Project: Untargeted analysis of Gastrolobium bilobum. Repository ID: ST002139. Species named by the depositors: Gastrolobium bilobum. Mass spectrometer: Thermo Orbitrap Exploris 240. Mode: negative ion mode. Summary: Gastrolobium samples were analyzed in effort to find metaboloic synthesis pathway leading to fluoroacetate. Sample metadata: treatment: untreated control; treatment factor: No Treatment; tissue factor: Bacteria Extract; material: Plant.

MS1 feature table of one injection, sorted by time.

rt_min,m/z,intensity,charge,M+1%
1.99,132.871,3.3e4,-,-
1.99,123.902,2.5e4,-,-
1.99,446.906,2.2e4,-,-
1.99,113.989,1.0e5,-,-
1.99,392.895,3.9e4,-,-
1.99,436.878,2.9e4,-,-
1.99,231.945,2.1e4,-,-
2.00,100.905,4.8e4,-,-
2.00,510.881,3.7e4,-,-
2.00,102.949,3.3e4,-,-
2.00,478.852,3.0e4,-,-
2.01,240.929,3.3e4,-,-
2.01,112.980,3.3e4,-,-
2.01,182.978,5.2e4,-,-
2.01,297.924,3.0e4,-,-
2.01,202.073,2.6e4,-,-
2.02,401.925,4.9e4,-,-
2.02,234.761,2.9e4,-,-
2.02,68.996,8.7e4,-,-
2.02,429.011,4.9e4,-,-
2.02,192.929,2.4e4,-,-
2.03,186.038,6.6e4,-,-
2.03,159.869,3.5e4,-,-
2.03,88.004,2.6e4,-,-
2.03,604.872,2.3e4,-,-
2.03,395.894,5.1e4,-,-
2.03,119.947,3.9e4,-,-
2.03,236.831,2.4e4,-,-
2.03,227.057,8.7e4,-,-
2.03,232.764,4.3e4,-,-
2.03,232.944,2.3e4,-,-
2.03,463.882,2.2e4,-,-
2.04,138.860,7.6e4,-,-
2.04,475.886,6.4e4,-,-
2.04,142.897,4.9e4,-,-
2.04,469.913,3.5e4,-,-
2.04,230.766,2.9e4,-,-
2.04,170.944,2.1e4,-,-
2.04,98.907,1.0e5,-,-
2.04,238.932,8.6e4,-,-
2.04,384.862,7.9e4,-,-
2.05,203.029,3.5e4,-,-
2.05,194.906,2.5e4,-,-
2.05,186.038,8.3e4,-,-
2.05,543.874,3.8e4,-,-
2.05,571.868,3.1e4,-,-
2.05,136.910,2.5e4,-,-
2.06,227.064,1.2e5,-,-
2.06,100.905,4.9e4,-,-
2.06,202.085,2.4e4,-,-
2.06,224.803,7.1e4,-,-
2.06,244.055,5.8e4,-,-
2.06,369.907,1.6e4,-,-
2.07,383.881,3.2e4,-,-
2.07,349.867,5.2e4,-,-
2.07,485.842,4.3e4,-,-
2.07,233.930,4.2e4,-,-
2.07,384.897,3.6e4,-,-
2.07,240.871,2.5e4,-,-
2.07,188.942,2.5e4,-,-
2.07,343.894,2.5e4,-,-
2.07,455.102,9.0e4,-,-
2.07,503.881,8.6e4,-,-
2.07,108.936,4.1e4,-,-
2.07,144.977,3.9e4,-,-
2.07,230.998,3.5e4,-,-
2.07,297.925,3.4e4,-,-
2.07,357.878,2.8e4,-,-
2.07,510.881,2.3e4,-,-
2.08,404.105,6.1e4,-,-
2.08,411.881,4.5e4,-,-
2.08,234.762,3.9e4,-,-
2.08,365.912,3.2e4,-,-
2.08,425.865,2.7e4,-,-
2.08,446.906,2.5e4,-,-
2.09,333.938,7.9e4,-,-
2.09,553.829,4.2e4,-,-
2.09,176.817,3.2e4,-,-
2.09,339.912,2.7e4,-,-
2.09,417.854,5.5e4,-,-
2.09,262.976,2.9e4,-,-
2.10,68.996,7.9e4,-,-
2.10,157.012,4.0e4,-,-
2.10,242.115,7.6e4,-,-
2.10,137.036,5.6e4,-,-
2.10,402.885,2.6e4,-,-
2.11,101.981,4.5e4,-,-
2.11,178.815,4.0e4,-,-
2.11,254.926,3.0e4,-,-
2.11,168.989,4.0e4,-,-
2.11,540.821,3.6e4,-,-
2.11,324.908,3.4e4,-,-
2.11,386.859,3.1e4,-,-
2.11,231.924,3.0e4,-,-
2.11,536.885,2.7e4,-,-
2.11,159.887,2.7e4,-,-
2.12,386.841,2.9e4,-,-
2.12,236.830,2.3e4,-,-
2.12,247.960,6.2e4,-,-
2.12,190.842,3.7e4,-,-
2.12,469.913,2.8e4,-,-
2.12,91.011,6.5e4,-,-
2.12,172.023,4.9e4,-,-
2.12,453.927,2.3e4,-,-
2.13,104.954,3.2e4,-,-
2.13,91.019,2.1e4,-,-
2.13,190.888,2.0e4,-,-
2.13,123.902,1.9e4,-,-
2.13,478.851,3.2e4,-,-
2.13,322.914,3.0e4,-,-
2.13,336.859,2.9e4,-,-
2.14,174.002,7.6e4,-,-
2.14,502.010,5.4e4,-,-
2.14,210.984,3.4e4,-,-
2.14,84.991,2.8e4,-,-
2.14,187.861,2.6e4,-,-
2.14,173.002,1.1e5,-,-
2.14,412.041,1.0e5,-,-
2.14,191.056,7.7e4,-,-
2.14,142.982,6.0e4,-,-
2.14,284.980,3.8e4,-,-
2.14,140.986,3.1e4,-,-
2.15,229.937,7.8e4,-,-
2.15,68.996,7.1e4,-,-
2.15,218.964,7.0e4,-,-
2.15,163.025,3.0e4,-,-
2.15,177.903,2.0e4,-,-
2.15,262.031,1.0e5,-,-
2.15,207.051,5.9e4,-,-
2.15,194.044,5.4e4,-,-
2.15,148.970,2.4e4,-,-
2.15,294.982,2.2e4,-,-
2.16,324.908,3.0e4,-,-
2.16,223.908,2.5e4,-,-
2.16,227.057,6.8e4,-,-
2.16,161.045,3.0e4,-,-
2.16,100.904,2.8e4,-,-
2.16,112.980,2.3e4,-,-
2.16,308.916,2.1e4,-,-
2.16,346.979,1.9e4,-,-
2.16,371.990,1.3e5,-,-
2.16,245.971,6.6e4,-,-
2.16,390.870,4.9e4,-,-
2.16,449.933,3.6e4,-,-
2.16,271.166,2.2e4,-,-
2.17,313.958,5.5e4,-,-
2.17,225.062,4.2e4,-,-
2.17,193.072,2.3e4,-,-
2.17,116.929,6.7e4,-,-
2.18,387.115,5.0e4,-,-
2.18,126.881,2.1e4,-,-
2.18,442.894,3.7e4,-,-
2.19,485.842,2.7e4,-,-
2.19,144.894,2.3e4,-,-
2.20,316.875,6.2e4,-,-
2.20,390.902,2.7e4,-,-
2.20,256.921,2.4e4,-,-
2.20,68.996,7.6e4,-,-
2.20,410.865,6.4e4,-,-
2.20,144.977,3.1e4,-,-
2.20,240.081,3.0e4,-,-
2.20,588.898,2.9e4,-,-
2.21,378.918,5.1e4,-,-
2.21,178.815,4.1e4,-,-
2.21,452.849,4.1e4,-,-
2.21,540.821,4.0e4,-,-
2.21,182.980,3.8e4,-,-
2.21,343.893,2.4e4,-,-
2.22,100.905,5.0e4,-,-
2.22,187.861,2.3e4,-,-
2.22,84.991,2.1e4,-,-
2.22,336.859,2.9e4,-,-
2.22,159.869,2.7e4,-,-
2.23,317.951,3.0e4,-,-
2.23,144.992,2.9e4,-,-
2.23,236.831,1.9e4,-,-
2.23,102.957,9.7e4,-,-
2.23,242.944,6.5e4,-,-
2.23,386.860,3.4e4,-,-
2.23,401.925,2.5e4,-,-
2.24,310.931,5.8e4,-,-
2.24,68.996,5.6e4,-,-
2.24,342.877,3.3e4,-,-
2.24,112.980,2.3e4,-,-
2.24,161.885,2.2e4,-,-
2.24,164.957,5.9e4,-,-
2.24,264.882,3.6e4,-,-
2.25,232.944,6.0e4,-,-
2.25,96.970,4.8e4,-,-
2.25,254.926,4.8e4,-,-
2.25,332.869,3.6e4,-,-
2.25,532.866,2.9e4,-,-
2.25,227.054,4.0e4,-,-
2.25,322.914,3.9e4,-,-
2.25,112.999,2.9e4,-,-
2.25,466.874,2.6e4,-,-
2.26,68.996,7.2e4,-,-
2.26,464.878,6.1e4,-,-
2.26,271.166,3.4e4,-,-
2.26,119.947,4.8e4,-,-
